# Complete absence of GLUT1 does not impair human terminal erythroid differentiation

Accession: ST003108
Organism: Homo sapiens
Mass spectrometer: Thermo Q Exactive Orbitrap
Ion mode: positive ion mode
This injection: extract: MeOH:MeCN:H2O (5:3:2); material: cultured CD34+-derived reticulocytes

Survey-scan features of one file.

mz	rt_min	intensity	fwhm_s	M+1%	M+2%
275.0953	0.80	2.2e4	2	-	-
160.0968	0.80	1.9e4	58	-	-
126.9871	0.80	1.9e4	7	-	-
159.0400	0.80	1.8e4	4	-	-
210.0607	0.81	2.3e5	7	9	-
230.9900	0.81	1.6e5	5	-	-
187.0002	0.81	1.4e5	55	-	-
193.9300	0.81	1.2e5	29	-	-
193.0343	0.81	9.9e4	7	-	-
313.0639	0.81	8.8e4	5	-	-
111.0081	0.81	8.7e4	5	-	-
171.0263	0.81	8.4e4	4	-	-
470.1435	0.81	8.0e4	3	-	-
446.0836	0.81	4.9e4	4	-	-
131.0340	0.81	4.9e4	3	-	-
352.1169	0.81	3.9e4	3	-	-
356.0763	0.81	3.3e4	18	-	-
158.0924	0.81	3.2e4	4	-	-
133.9302	0.81	3.0e4	18	-	-
154.9819	0.81	1.9e4	7	-	-
113.0349	0.81	1.7e4	3	-	-
121.0399	0.81	1.5e4	2	-	-
129.0184	0.81	1.6e5	6	-	-
175.0237	0.81	1.4e5	6	-	-
147.0288	0.81	7.4e4	7	-	-
349.1173	0.81	4.3e4	5	-	-
158.0448	0.81	3.1e4	6	-	-
99.0141	0.81	2.8e4	5	-	-
174.9915	0.81	1.8e4	3	-	-
135.1169	0.81	1.8e4	55	-	-
93.0705	0.81	1.6e4	2	-	-
174.0761	0.81	1.4e4	5	-	-
86.0971	0.82	2.3e5	2	-	-
139.0026	0.82	1.0e5	6	-	-
87.0560	0.82	2.6e4	37	-	-
403.9963	0.82	1.6e4	7	-	-
90.0091	0.82	1.6e4	51	-	-
165.0546	0.83	1.6e5	5	11	-
133.9269	0.83	1.1e5	20	-	-
291.0819	0.83	9.5e4	5	-	-
149.9404	0.83	7.7e4	27	-	-
582.1574	0.83	5.7e4	4	-	-
148.0968	0.83	5.2e4	59	-	-
72.0453	0.83	4.9e4	46	-	-
144.9974	0.83	4.8e4	9	-	-
157.0133	0.83	4.7e4	7	-	-
288.1186	0.83	4.6e4	6	-	-
329.0379	0.83	4.1e4	5	-	-
204.0630	0.83	3.5e4	5	-	-
151.9374	0.83	3.0e4	20	-	-
118.0502	0.83	2.7e4	41	-	-
287.9797	0.83	2.4e4	12	-	-
242.9824	0.83	2.3e4	12	-	-
268.1037	0.83	2.3e4	5	-	-
367.0440	0.83	1.9e4	7	-	-
269.1605	0.83	1.8e4	3	-	-
154.0974	0.83	1.7e4	21	-	-
194.0846	0.83	1.6e4	4	-	-
177.0580	0.83	1.6e4	3	-	-
446.1199	0.83	1.5e4	26	-	-
108.0812	0.83	1.4e4	4	-	-
195.9304	0.83	1.4e4	13	-	-
367.1355	0.84	9.7e4	7	-	-
168.0134	0.84	6.5e4	8	-	-
72.0691	0.84	2.8e4	22	-	-
93.6025	0.84	1.5e4	29	-	-
123.0443	0.84	9.5e4	6	-	-
199.0753	0.84	7.7e4	70	-	-
147.0440	0.84	4.0e4	5	-	-
158.0812	0.84	3.1e4	12	-	-
464.0184	0.84	2.2e4	8	-	-
336.1037	0.84	2.1e4	4	-	-
119.0494	0.84	1.8e4	4	-	-
154.9417	0.84	1.7e4	19	-	-
389.1113	0.84	1.7e4	54	-	-
220.0369	0.84	1.5e4	3	-	-
136.0757	0.85	1.8e5	5	-	-
173.0784	0.85	1.2e5	16	-	-
183.0843	0.85	3.9e4	5	-	-
293.0251	0.85	3.1e4	16	-	-
172.9924	0.85	2.0e4	7	-	-
235.1692	0.85	1.9e4	52	-	-
362.0294	0.85	1.8e4	9	-	-
174.9534	0.86	3.7e4	27	-	-
213.1232	0.86	3.4e4	6	-	-
277.0319	0.86	2.5e4	33	-	-
291.9507	0.86	2.2e4	13	-	-
188.0917	0.86	2.2e4	6	-	-
142.9668	0.86	2.0e4	53	-	-
170.0812	0.86	1.9e4	14	-	-
129.9346	0.86	1.8e4	21	-	-
125.0235	0.86	1.6e4	54	-	-
187.0576	0.86	1.5e4	13	-	-
73.0293	0.87	2.8e4	8	-	-
137.1325	0.87	1.2e4	4	-	-
388.1146	0.88	3.5e4	6	-	-
148.9325	0.88	1.6e4	20	-	-
399.3467	0.88	1.6e4	49	-	-
234.9563	0.88	1.3e4	2	-	-
276.0712	0.89	1.5e5	12	12	-
153.9978	0.89	9.0e4	10	-	-
140.9947	0.89	8.6e4	55	-	-
258.0606	0.89	8.4e4	13	-	-
297.0822	0.89	7.2e4	65	-	-
84.0564	0.89	6.3e4	41	-	-
212.0553	0.89	5.4e4	12	-	-
130.9819	0.89	4.8e4	10	-	-
411.9725	0.89	3.0e4	10	-	-
355.0696	0.89	2.9e4	63	-	-
373.0464	0.89	2.6e4	21	-	-
436.3419	0.89	2.1e4	52	-	-
97.0766	0.89	2.0e4	31	-	-
112.9716	0.89	1.7e4	10	-	-
166.0500	0.89	1.7e4	11	-	-
263.1365	0.89	1.7e4	4	-	-
215.9116	0.89	1.6e4	49	-	-
179.9905	0.89	1.6e4	42	-	-
238.9275	0.89	1.6e4	25	-	-
368.1277	0.89	1.5e4	3	-	-
666.1321	0.89	1.5e4	10	-	-
78.9995	0.89	1.2e4	4	-	-
184.1445	0.89	1.1e4	17	-	-
122.0604	0.89	1.1e4	21	-	-
286.0554	0.90	1.6e5	12	14	-
194.0447	0.90	7.3e4	12	-	-
665.1280	0.91	3.0e4	8	-	-
240.0501	0.91	2.5e4	11	-	-
401.0607	0.91	2.0e4	16	-	-
101.0239	0.91	2.0e4	10	-	-
197.5069	0.91	1.7e4	11	-	-
145.1043	0.91	1.6e4	50	-	-
209.0151	0.91	1.6e4	10	-	-
237.0865	0.91	1.5e4	9	-	-
176.0343	0.91	1.4e4	7	-	-
149.0598	0.91	1.2e4	5	-	-
158.9766	0.91	1.2e4	6	-	-
99.0142	0.92	4.1e4	5	-	-
128.0708	0.92	2.1e4	57	-	-
110.5222	0.92	1.0e4	5	-	-
290.1343	0.93	8.9e3	2	-	-
130.1228	0.94	1.2e4	48	-	-
188.1155	0.94	5.4e4	9	-	-
100.0637	0.94	4.5e4	24	-	-
99.0141	0.94	3.7e4	2	-	-
136.0216	0.94	2.6e4	62	-	-
375.2234	0.94	1.9e4	7	-	-
99.0558	0.95	1.4e5	43	-	-
179.0927	0.95	6.8e4	40	-	-
75.0561	0.95	5.8e4	51	-	-
87.0924	0.95	4.7e4	52	-	-
117.0662	0.95	3.4e4	41	-	-
85.0404	0.95	2.6e4	31	-	-
197.1033	0.95	2.1e4	33	-	-
260.1966	0.95	1.9e4	8	-	-
138.0662	0.95	1.2e4	39	-	-
172.0968	0.95	1.2e4	7	-	-
88.0845	0.96	4.9e4	56	-	-
259.0212	0.96	1.0e4	5	-	-
210.9327	0.98	1.9e4	25	-	-
205.0901	0.98	1.2e4	24	-	-
186.0760	0.99	3.6e4	29	-	-
375.9959	0.99	2.3e4	12	-	-
192.0514	0.99	2.0e4	17	-	-
189.5208	0.99	1.9e4	10	-	-
233.0918	0.99	1.8e4	5	-	-
109.0765	0.99	1.8e4	49	-	-
78.9992	0.99	1.4e4	7	-	-
351.0407	0.99	1.0e5	6	13	-
630.0705	0.99	6.0e4	28	23	-
233.1130	0.99	3.1e4	8	-	-
111.0921	0.99	3.0e4	49	-	-
426.9911	0.99	1.9e4	23	-	-
251.1059	0.99	1.5e4	4	-	-
103.0871	0.99	1.4e4	45	-	-
115.0506	0.99	1.3e4	34	-	-
87.5062	0.99	1.3e4	10	-	-
99.0142	1.00	5.3e4	3	-	-
218.1386	1.01	1.7e5	7	10	-
151.0965	1.01	8.3e4	15	-	-
98.0718	1.01	6.8e4	60	-	-
221.0919	1.01	5.9e4	14	-	-
96.5154	1.01	2.0e4	50	-	-
262.1648	1.01	1.7e4	8	-	-
606.0840	1.01	1.4e4	26	-	-
210.1124	1.01	1.1e4	9	-	-
108.5179	1.02	1.2e4	23	-	-
203.0814	1.03	4.1e4	9	-	-
119.0140	1.03	1.6e4	48	-	-
162.0583	1.03	1.4e4	10	-	-
217.0659	1.03	8.8e3	4	-	-
247.1287	1.04	4.5e4	19	-	-
175.0866	1.04	1.9e4	9	-	-
232.9800	1.04	1.2e4	7	-	-
78.9982	1.04	1.2e4	30	-	-
141.0852	1.05	2.8e4	35	-	-
137.0822	1.05	1.5e4	37	-	-
149.9529	1.05	1.2e4	6	-	-
85.0848	1.05	9.8e3	7	-	-
116.0530	1.05	7.8e4	48	-	-
276.1098	1.05	1.8e4	57	-	-
168.0656	1.05	1.7e4	25	-	-
96.0450	1.05	1.4e4	49	-	-
93.0373	1.05	1.2e4	39	-	-
667.1759	1.05	9.5e3	3	-	-
149.0234	1.06	1.9e5	50	-	-
122.0715	1.06	4.4e4	31	-	-
99.0142	1.06	4.3e4	4	-	-
609.0917	1.06	3.9e4	27	-	-
126.1028	1.06	3.3e4	40	-	-
652.0523	1.06	1.8e4	25	-	-
86.0846	1.06	9.9e3	4	-	-
117.0913	1.06	9.0e3	3	-	-
259.0212	1.06	8.3e3	3	-	-
75.0269	1.07	4.2e4	47	-	-
180.9897	1.07	8.7e3	3	-	-
608.0884	1.09	1.9e5	30	-	-
85.0768	1.09	1.5e5	59	-	-
204.0866	1.09	1.3e5	29	-	-
125.9644	1.09	1.7e4	51	-	-
345.8934	1.09	1.6e4	46	-	-
290.1343	1.09	1.6e4	7	-	-
96.0562	1.09	1.5e4	40	-	-
444.0312	1.09	1.1e4	18	-	-
97.0101	1.09	9.0e3	13	-	-
363.0408	1.10	1.4e4	5	-	-
195.1016	1.10	1.3e4	31	-	-
213.1596	1.12	8.5e3	4	-	-
81.0455	1.12	8.4e3	5	-	-
313.2733	1.12	7.7e3	4	-	-
177.0645	1.12	9.0e3	8	-	-
143.0396	1.13	2.5e4	59	-	-
78.9997	1.13	1.6e4	13	-	-
169.9773	1.13	1.0e4	10	-	-
150.0445	1.13	8.9e3	13	-	-
150.9791	1.16	1.6e4	47	-	-
87.5056	1.16	1.1e4	7	-	-
610.0933	1.16	1.1e4	16	-	-
259.0213	1.16	9.2e3	6	-	-
165.0911	1.16	7.7e3	4	-	-
405.0092	1.17	6.5e4	27	-	-
121.9718	1.17	3.2e4	44	-	-
168.9896	1.17	2.3e4	50	-	-
584.0883	1.17	1.9e4	27	-	-
662.0074	1.17	1.3e4	23	-	-
301.1407	1.17	1.0e4	6	-	-
324.2167	1.17	9.8e3	5	-	-
239.2367	1.17	8.2e3	6	-	-
229.9066	1.17	8.1e3	4	-	-
119.0859	1.17	7.9e3	4	-	-
164.9949	1.17	7.4e3	2	-	-
281.0508	1.17	2.5e4	63	-	-
128.9712	1.17	1.3e4	38	-	-
230.9640	1.17	1.0e4	35	-	-
130.0081	1.18	8.5e4	55	-	-
154.9669	1.18	5.8e4	56	-	-
378.1326	1.18	2.1e4	18	-	-
238.1297	1.18	1.6e4	43	-	-
121.1015	1.18	1.6e4	51	-	-
285.9170	1.18	1.6e4	46	-	-
119.0818	1.18	1.2e4	30	-	-
161.0961	1.18	1.0e4	38	-	-
151.0755	1.18	1.0e4	8	-	-
98.9619	1.18	9.6e3	11	-	-
743.1934	1.18	8.9e3	15	-	-
88.5039	1.18	8.7e3	5	-	-
217.0658	1.18	8.3e3	3	-	-
117.9801	1.18	8.0e3	8	-	-
100.0398	1.19	1.7e5	40	-	-
85.0655	1.19	8.4e4	56	-	-
144.9821	1.19	2.0e4	55	-	-
97.0402	1.19	1.4e4	49	-	-
589.0443	1.19	1.4e4	28	-	-
113.0349	1.19	9.5e3	4	-	-
91.0578	1.20	9.9e3	13	-	-
82.9457	1.20	9.0e3	7	-	-
71.0300	1.21	6.0e4	53	-	-
99.0142	1.21	5.1e4	9	-	-
157.1223	1.21	2.9e4	65	-	-
112.9562	1.21	2.6e4	53	-	-
298.0814	1.21	1.6e4	49	-	-
161.0028	1.21	1.4e4	39	-	-
118.0688	1.21	1.2e4	42	-	-
122.9844	1.21	1.2e4	44	-	-
113.0906	1.21	1.1e4	8	-	-
332.5615	1.21	9.4e3	4	-	-
155.0703	1.21	8.9e3	6	-	-
102.1000	1.22	1.3e4	48	-	-
115.0393	1.22	1.0e4	13	-	-
280.1623	1.22	9.9e3	13	-	-
213.1848	1.22	8.2e3	7	-	-
131.0703	1.22	7.8e3	6	-	-
74.0690	1.23	8.3e3	12	-	-
120.0559	1.24	8.0e3	9	-	-
88.1128	1.24	1.0e4	16	-	-
141.0658	1.24	9.0e3	5	-	-
71.0864	1.25	1.1e4	33	-	-
71.0500	1.25	9.9e3	32	-	-
152.0473	1.25	7.5e3	5	-	-
237.2211	1.26	1.6e4	56	-	-
159.1380	1.27	2.6e4	52	-	-
99.0142	1.28	4.2e4	4	-	-
204.2264	1.28	8.9e3	4	-	-
112.0873	1.29	1.5e5	63	-	-
110.0091	1.29	5.2e4	56	-	-
72.9380	1.29	4.8e4	54	-	-
137.9869	1.29	3.4e4	42	-	-
140.9821	1.29	2.4e4	42	-	-
103.0759	1.29	1.9e4	55	-	-
129.0912	1.29	1.5e4	55	-	-
149.9666	1.29	1.4e4	41	-	-
464.1304	1.29	1.2e4	35	-	-
131.1069	1.29	1.1e4	25	-	-
150.0141	1.29	1.1e4	39	-	-
375.9962	1.29	8.8e3	4	-	-
183.1380	1.29	7.6e3	5	-	-
101.0966	1.30	1.5e5	59	-	-
83.0863	1.30	8.6e4	65	-	-
84.9604	1.30	7.1e4	51	-	-
113.0965	1.30	1.6e4	46	-	-
144.9568	1.30	1.5e4	48	-	-
87.5062	1.30	1.3e4	8	-	-
239.2368	1.30	1.0e4	9	-	-
151.1481	1.30	9.4e3	6	-	-
269.2838	1.30	9.4e3	12	-	-
217.9600	1.30	8.3e3	7	-	-
73.0657	1.30	1.5e5	58	-	-
82.0146	1.30	2.8e4	56	-	-
89.9405	1.30	2.1e4	52	-	-
128.1071	1.30	1.0e4	34	-	-
116.9766	1.30	9.3e3	26	-	-
139.9632	1.31	5.0e4	50	-	-
102.0135	1.31	3.2e4	49	-	-
447.1170	1.31	1.0e4	5	-	-
112.0066	1.32	8.9e3	23	-	-
200.0786	1.33	1.2e4	22	-	-
139.0502	1.33	9.3e3	14	-	-
97.0101	1.33	8.9e3	9	-	-
88.5038	1.33	8.4e3	4	-	-
132.0037	1.34	1.9e4	50	-	-
87.5063	1.34	1.2e4	4	-	-
217.0659	1.34	8.7e3	8	-	-
171.1379	1.35	1.8e4	52	-	-
97.1018	1.35	1.6e4	56	-	-
176.0134	1.35	1.5e4	45	-	-
111.1173	1.35	9.6e3	8	-	-
103.0507	1.35	9.2e3	23	-	-
165.0910	1.35	8.6e3	4	-	-
159.9692	1.36	1.8e5	50	-	-
120.0239	1.36	5.4e4	49	-	-
170.0964	1.36	2.1e4	58	-	-
373.0972	1.36	2.1e4	57	-	-
331.2840	1.36	1.6e4	38	-	-
299.0615	1.36	1.4e4	49	-	-
313.2734	1.36	1.3e4	4	-	-
72.0287	1.36	1.2e4	39	-	-
280.1622	1.36	1.2e4	23	-	-
118.9430	1.36	7.9e3	6	-	-
83.0612	1.37	2.0e5	9	-	-
371.1010	1.37	1.2e5	69	-	-
125.9864	1.37	1.1e5	56	-	-
126.9722	1.37	5.8e4	56	-	-
283.2629	1.37	2.1e4	56	-	-
554.1756	1.37	2.1e4	56	-	-
143.9968	1.37	1.9e4	47	-	-
702.2130	1.37	1.7e4	51	-	-
227.2004	1.37	1.4e4	49	-	-
162.0019	1.37	1.3e4	34	-	-
197.0597	1.37	1.1e4	42	-	-
537.1662	1.37	1.1e4	34	-	-
520.1392	1.37	9.9e3	5	-	-
85.0849	1.37	9.7e3	23	-	-
269.2109	1.37	9.6e3	32	-	-
98.9619	1.37	9.2e3	5	-	-
172.1695	1.37	7.8e3	4	-	-
100.0249	1.37	1.7e4	48	-	-
195.9935	1.37	1.4e4	49	-	-
229.1798	1.37	1.2e4	31	-	-
93.6025	1.37	9.1e3	8	-	-
115.0870	1.37	8.1e3	3	-	-
186.1852	1.37	7.8e3	4	-	-
121.0844	1.39	2.0e4	17	-	-
155.9744	1.41	4.1e4	54	-	-
184.1445	1.41	1.3e4	28	-	-
151.0755	1.41	1.2e4	22	-	-
78.9994	1.41	1.2e4	18	-	-
67.0552	1.41	1.2e4	44	-	-
166.0863	1.42	2.0e5	17	10	-
120.0811	1.42	1.7e5	17	-	-
190.9929	1.42	1.7e4	41	-	-
149.0598	1.42	1.6e4	36	-	-
185.1536	1.42	1.5e4	51	-	-
595.1359	1.42	1.3e4	49	-	-
382.1432	1.42	1.3e4	17	-	-
125.0027	1.42	1.0e4	36	-	-
150.0446	1.42	8.1e3	5	-	-
137.0596	1.42	7.7e3	3	-	-
106.9924	1.43	4.0e4	52	-	-
142.9591	1.43	2.3e4	51	-	-
225.0602	1.43	2.0e4	57	-	-
213.1596	1.43	9.7e3	9	-	-
